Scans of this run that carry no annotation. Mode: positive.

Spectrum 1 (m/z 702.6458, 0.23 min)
196.866 55
198.862 52
200.861 14
206.894 64
208.892 40
216.922 54
254.823 91
256.821 100
258.817 43
264.853 49
266.850 49
312.785 13
314.780 21
316.776 12
322.811 15
324.810 19
372.741 18
374.738 13
380.771 19
382.766 25
384.766 15
390.798 12

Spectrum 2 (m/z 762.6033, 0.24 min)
196.865 28
198.864 30
206.893 63
208.892 51
216.924 43
218.920 17
254.824 52
256.821 100
258.819 46
264.852 30
266.849 50
314.780 15
322.811 18
324.807 20
372.740 22
374.736 26
376.734 16
382.768 30
384.766 27
430.699 19
440.726 27
442.726 18

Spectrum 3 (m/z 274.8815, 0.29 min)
151.001 14
157.012 5
166.993 18
167.084 6
185.007 9
194.991 22
199.027 5
273.169 100

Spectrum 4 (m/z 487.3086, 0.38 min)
159.118 11
185.134 5
199.144 6
201.163 4
213.161 6
227.178 5
241.196 8
245.153 6
246.159 4
254.203 7
259.170 5
337.250 6
355.264 100
356.269 44
373.276 14
407.315 4
425.267 9

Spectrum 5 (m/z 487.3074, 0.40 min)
147.118 4
159.116 6
161.134 4
175.148 5
213.162 4
226.177 6
245.155 7
247.168 4
255.210 5
261.184 5
319.241 6
333.124 5
355.263 100
356.266 34
357.279 4
373.271 12
374.283 4
407.318 4
425.266 9

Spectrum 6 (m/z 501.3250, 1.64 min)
199.147 5
213.163 12
214.167 4
227.144 6
227.176 4
259.172 6
261.184 5
319.243 6
337.253 18
369.279 100
370.283 22
371.288 5
387.287 8
388.293 5
412.284 8
413.287 5

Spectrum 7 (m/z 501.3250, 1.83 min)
159.117 5
199.147 6
213.165 9
225.166 4
227.143 5
227.180 5
241.195 4
319.244 7
337.254 10
369.279 100
370.283 30
387.288 14
388.294 5
412.281 12

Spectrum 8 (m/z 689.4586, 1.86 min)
267.156 10
442.285 4
445.292 100
446.296 30
447.301 5

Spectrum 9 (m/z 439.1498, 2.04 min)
145.018 49
149.135 6
159.119 7
163.028 48
181.040 35
195.066 8
203.071 8
205.020 70
213.087 7
223.032 100
224.035 14
225.026 9
231.087 6
241.041 51
242.051 8
291.093 12
309.101 13
361.229 11

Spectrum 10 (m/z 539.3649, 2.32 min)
147.115 4
159.118 5
213.163 5
245.154 5
247.168 5
281.173 36
282.174 5
337.251 5
355.264 100
356.267 23
357.269 4

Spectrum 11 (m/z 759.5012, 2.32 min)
413.267 12
501.319 100
502.321 30

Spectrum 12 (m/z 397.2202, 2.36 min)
153.130 5
155.067 10
265.142 86
266.143 7
267.145 4
269.136 54
270.143 6
296.293 14
379.322 4
397.222 100

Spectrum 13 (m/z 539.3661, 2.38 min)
245.155 8
281.174 30
337.249 6
355.264 100
356.267 23

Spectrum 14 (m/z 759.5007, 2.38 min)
413.265 15
501.318 100
502.321 33
503.327 6

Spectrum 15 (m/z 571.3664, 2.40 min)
147.118 5
157.102 5
199.148 5
213.166 7
215.145 5
221.153 5
227.144 5
227.178 6
229.158 5
311.192 7
313.104 4
319.244 9
325.196 5
337.250 13
355.261 4
369.279 100
370.285 43
387.292 16
388.296 12
394.275 13
395.273 5
435.250 5

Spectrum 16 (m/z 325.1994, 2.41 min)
152.062 100
153.069 90
167.085 13
168.057 12
169.065 8
186.929 9
215.027 53
223.076 14
228.097 27
229.102 25
230.105 8
233.034 63
234.042 9
251.048 87
252.051 8
325.198 34

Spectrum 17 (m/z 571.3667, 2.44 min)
159.118 6
213.166 5
259.171 4
275.203 5
319.241 11
327.075 5
337.254 15
355.271 6
369.279 100
370.281 30
387.291 12
394.268 5
482.324 5
484.304 4

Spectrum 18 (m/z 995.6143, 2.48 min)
447.240 8
465.252 7
501.319 30
502.322 10
517.290 100
518.295 32
519.296 13
535.295 13
995.612 11

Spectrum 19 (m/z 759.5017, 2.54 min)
177.117 5
181.087 8
181.166 4
198.188 7
237.109 5
355.260 10
413.268 11
414.272 6
465.258 4
473.325 5
501.320 100
502.325 32
519.311 7

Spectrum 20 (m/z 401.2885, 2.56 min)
145.101 3
165.069 3
239.239 3
296.295 29
297.300 10
319.143 3
341.095 7
342.094 2
369.275 5
401.288 100

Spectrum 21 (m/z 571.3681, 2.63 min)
145.102 5
199.147 5
213.164 7
241.197 4
261.185 4
319.245 6
337.254 14
338.255 6
355.263 6
369.278 100
370.282 28
387.290 22
388.291 7
394.272 38
395.274 10
482.325 14

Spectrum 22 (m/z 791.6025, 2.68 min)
355.264 100
356.268 22
369.280 31
370.279 10
373.275 12
387.287 6
457.335 5

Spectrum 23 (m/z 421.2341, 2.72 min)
146.982 7
152.061 7
228.093 5
247.054 10
321.145 8
341.095 100
342.097 25
421.237 21

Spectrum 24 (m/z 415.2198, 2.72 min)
152.061 7
167.085 6
228.095 7
241.111 6
247.053 9
251.045 6
259.122 13
319.193 16
337.205 41
338.209 6
341.095 100
355.217 17
356.220 8

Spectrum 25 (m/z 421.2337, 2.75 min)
146.981 10
152.062 7
167.085 4
228.094 4
229.038 6
247.052 8
265.063 4
321.143 11
341.094 100
342.098 28
343.102 5
421.237 19

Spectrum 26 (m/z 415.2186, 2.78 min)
241.112 9
247.056 7
259.122 9
319.193 5
337.205 15
338.208 4
341.095 100
355.215 14

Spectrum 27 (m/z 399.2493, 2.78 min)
149.131 6
152.062 9
153.071 6
195.097 6
199.074 9
229.041 6
233.037 6
247.051 12
251.047 5
283.267 6
303.219 11
321.233 52
322.238 23
339.238 31
340.242 8
341.095 100
341.249 6
342.096 21

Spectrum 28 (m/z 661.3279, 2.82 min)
321.241 100
322.242 19
363.076 43
364.080 10
365.230 13

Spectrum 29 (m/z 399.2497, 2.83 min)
152.060 7
167.085 5
199.070 10
247.048 4
265.060 6
283.266 7
303.219 5
304.216 6
321.235 48
322.236 12
323.231 10
339.240 18
340.244 12
341.094 100
342.099 20
343.101 5

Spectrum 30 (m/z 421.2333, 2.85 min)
146.982 6
152.062 5
247.052 8
321.145 9
341.095 100
342.098 27
343.100 4
421.234 10

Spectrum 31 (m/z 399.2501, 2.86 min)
152.063 10
199.075 5
217.119 4
247.051 17
321.238 5
341.093 100
342.097 31
343.104 4

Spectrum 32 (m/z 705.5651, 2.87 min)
195.099 5
295.188 16
296.191 9
363.077 100
364.079 21
365.138 17
365.230 51
366.143 5
366.231 16
371.297 4

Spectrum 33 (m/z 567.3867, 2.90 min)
295.189 100
296.193 21
355.264 39
356.269 9
395.256 6
483.303 5

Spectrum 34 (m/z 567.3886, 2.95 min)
245.156 5
295.189 100
296.191 17
337.253 4
355.263 97
356.268 27
357.270 5
395.256 17
483.308 16

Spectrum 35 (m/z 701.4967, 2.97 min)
295.189 100
296.191 19
355.264 13
371.299 6
429.230 6
517.289 5
587.325 8
699.407 8

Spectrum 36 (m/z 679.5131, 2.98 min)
353.194 43
371.295 5
677.365 100

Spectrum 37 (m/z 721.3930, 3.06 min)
171.136 3
322.234 5
345.241 4
349.279 2
365.265 3
367.250 8
379.250 4
423.264 3
425.254 8
426.256 4
453.247 3
721.391 100

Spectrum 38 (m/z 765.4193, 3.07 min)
195.180 6
201.165 6
212.203 8
213.208 6
321.260 7
337.256 16
339.268 21
340.276 5
355.264 10
356.295 55
357.301 12
365.196 6
409.224 6
411.106 7
411.325 100
412.330 30
429.340 44
430.344 8
439.272 7
447.346 6
453.244 9
765.415 56

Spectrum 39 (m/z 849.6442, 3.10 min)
355.264 100
356.267 27
443.316 12

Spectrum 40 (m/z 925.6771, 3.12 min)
355.264 28
356.268 10
379.246 41
380.250 9
381.229 7
395.255 4
396.267 4
443.318 6
483.308 24
484.316 6
571.362 100
572.363 42
573.366 10
593.341 9
594.347 6
623.502 6
624.512 5
922.015 10

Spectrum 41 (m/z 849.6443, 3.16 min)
195.174 5
212.201 5
355.264 100
356.267 27
443.315 12

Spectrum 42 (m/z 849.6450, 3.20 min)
355.264 100
356.267 28
443.317 12
444.320 4

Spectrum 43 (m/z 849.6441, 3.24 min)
337.252 5
355.264 100
356.267 27
443.315 10

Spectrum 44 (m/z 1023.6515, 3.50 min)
531.308 100
532.311 34
533.310 12

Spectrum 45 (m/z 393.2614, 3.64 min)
195.100 12
209.114 5
333.207 6
391.209 5
393.262 100

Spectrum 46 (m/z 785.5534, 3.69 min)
323.220 24
324.223 5
397.270 11
485.324 100
486.327 29
487.330 6

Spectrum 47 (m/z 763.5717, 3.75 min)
161.133 6
163.149 11
175.148 5
177.164 49
178.165 5
181.159 14
195.138 5
195.175 93
196.178 10
199.168 5
201.164 5
213.185 46
214.189 7
275.203 7
301.236 6
339.267 6
357.280 100
358.283 29
364.284 5
422.289 10
423.274 10
467.296 5

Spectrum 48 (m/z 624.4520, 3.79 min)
323.220 100
324.224 18
540.006 8
622.029 59

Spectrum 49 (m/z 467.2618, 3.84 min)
207.032 11
223.064 18
224.070 11
225.050 12
225.110 26
226.044 10
227.039 10
251.125 18
265.142 81
266.144 15
269.136 36
270.143 7
283.062 8
299.066 14
300.066 19
301.060 12
339.179 60
369.286 12
379.209 53
380.214 16
465.321 8
467.264 100

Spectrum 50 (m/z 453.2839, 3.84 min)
147.117 6
263.181 6
269.135 35
270.140 10
293.175 9
297.176 14
321.208 35
322.208 11
381.209 8
453.281 100

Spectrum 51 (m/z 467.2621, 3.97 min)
167.055 12
207.033 24
208.031 17
223.063 33
224.064 31
225.045 73
225.110 32
226.044 47
227.042 34
251.127 15
265.141 81
266.144 17
281.054 20
282.051 20
283.051 27
299.062 51
300.063 49
301.059 44
302.062 17
339.179 53
379.207 47
467.263 100

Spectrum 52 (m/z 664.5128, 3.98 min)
336.251 26
337.254 6
351.251 100
352.254 22

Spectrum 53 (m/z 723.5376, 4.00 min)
351.250 12
390.297 5
391.302 6
395.277 100
396.281 22
407.277 7
409.254 7

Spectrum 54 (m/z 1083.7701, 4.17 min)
337.253 11
355.264 10
369.279 10
397.311 100
398.314 29
399.318 5
415.322 21
416.325 6
485.363 11
559.339 9
560.343 6

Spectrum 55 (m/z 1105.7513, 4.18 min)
455.313 6
543.366 100
544.370 34
545.372 6
585.376 18
586.379 7

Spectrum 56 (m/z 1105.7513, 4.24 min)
369.279 10
370.279 5
455.317 8
456.309 4
543.365 100
544.369 32
545.380 9
585.377 23
586.379 13
767.536 6

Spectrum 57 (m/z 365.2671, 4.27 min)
145.102 8
149.134 4
157.101 4
159.119 6
171.116 7
173.132 4
185.132 4
199.148 6
211.147 5
213.165 10
227.144 8
239.178 8
267.211 4
311.194 7
312.186 4
365.269 100

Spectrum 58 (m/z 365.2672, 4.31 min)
237.112 6
276.231 6
280.270 5
293.176 8
311.198 7
363.258 5
365.272 100

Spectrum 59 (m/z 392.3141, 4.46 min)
153.127 5
185.153 3
197.115 3
211.132 5
225.147 4
303.229 5
304.262 64
305.265 17
392.314 100

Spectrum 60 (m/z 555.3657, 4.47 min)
245.154 4
337.253 6
355.265 7
397.311 18
398.315 11
411.328 15
412.328 7
427.281 4
455.313 100
456.317 23
467.314 13
469.329 53
470.333 12
473.325 8
555.366 26

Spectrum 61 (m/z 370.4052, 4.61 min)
146.155 5
268.264 4
268.300 7
282.280 27
283.285 9
300.289 7
310.348 100
311.351 23
352.395 15
370.405 72

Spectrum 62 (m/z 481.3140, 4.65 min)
153.128 3
155.067 5
163.147 2
177.163 2
195.175 2
269.136 44
270.140 6
349.237 32
350.239 10
351.242 2
391.280 3
479.336 6
481.314 100

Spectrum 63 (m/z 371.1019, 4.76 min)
149.047 8
149.133 5
151.025 5
159.117 7
167.055 8
225.043 8
266.999 53
267.998 17
268.981 16
269.979 7
281.051 15
282.053 8
283.033 11
285.009 100
286.011 27
287.007 10
299.062 36
300.061 11
303.022 5
310.348 21
311.350 7
355.071 8

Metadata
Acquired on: maXis
Study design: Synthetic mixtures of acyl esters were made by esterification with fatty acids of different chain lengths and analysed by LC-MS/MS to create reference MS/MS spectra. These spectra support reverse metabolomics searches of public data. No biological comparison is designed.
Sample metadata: run type: standard; material: synthetic acyl ester mixture with fatty acid C4:0; method: LC-MS/MS, maXis Q-ToF, positive mode
Study: Synthetic mixtures of acyl esters
Tags: acyl esters, lipid
